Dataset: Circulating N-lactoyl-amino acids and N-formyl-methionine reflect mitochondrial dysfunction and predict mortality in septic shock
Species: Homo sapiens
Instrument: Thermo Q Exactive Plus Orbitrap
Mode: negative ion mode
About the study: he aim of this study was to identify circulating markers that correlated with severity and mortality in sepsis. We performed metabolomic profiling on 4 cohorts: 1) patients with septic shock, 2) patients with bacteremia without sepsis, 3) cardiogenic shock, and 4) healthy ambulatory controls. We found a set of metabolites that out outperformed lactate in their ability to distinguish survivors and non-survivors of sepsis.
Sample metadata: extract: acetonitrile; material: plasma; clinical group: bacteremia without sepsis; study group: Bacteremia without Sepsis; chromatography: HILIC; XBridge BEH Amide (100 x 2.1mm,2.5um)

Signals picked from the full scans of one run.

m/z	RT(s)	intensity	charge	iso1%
448.256	173	4.6e4	-	-
129.039	173	3.3e4	-	-
897.620	174	5.5e5	1	55
919.602	174	1.6e5	-	-
627.365	174	1.5e5	1	48
357.110	174	1.3e5	-	-
179.048	174	1.1e5	-	-
291.059	174	6.8e4	-	-
151.996	174	6.3e4	-	-
300.039	174	4.6e4	-	-
545.298	174	4.3e4	-	-
449.284	174	3.3e4	-	-
288.049	175	1.7e5	-	-
117.052	175	1.5e5	-	-
119.068	175	5.6e4	-	-
533.322	175	5.5e4	-	-
118.005	175	4.0e4	-	-
130.041	175	3.2e4	-	-
548.231	177	2.1e5	-	-
561.315	177	1.0e5	-	-
199.058	177	6.7e4	-	-
379.091	177	6.5e4	-	-
483.191	177	3.8e4	-	-
87.045	178	6.0e5	-	-
119.035	178	4.4e5	-	-
151.061	178	3.8e5	-	-
544.294	178	1.4e5	-	-
149.082	178	9.1e4	-	-
194.906	178	5.6e4	-	-
447.989	178	5.3e4	-	-
178.130	178	4.9e4	-	-
650.351	178	4.8e4	-	-
921.608	178	4.3e4	-	-
285.092	178	3.8e4	-	-
372.105	178	3.8e4	-	-
94.981	179	6.1e5	-	-
154.000	179	4.7e4	-	-
303.127	179	3.3e4	-	-
253.217	179	3.3e4	-	-
84.029	180	4.4e4	-	-
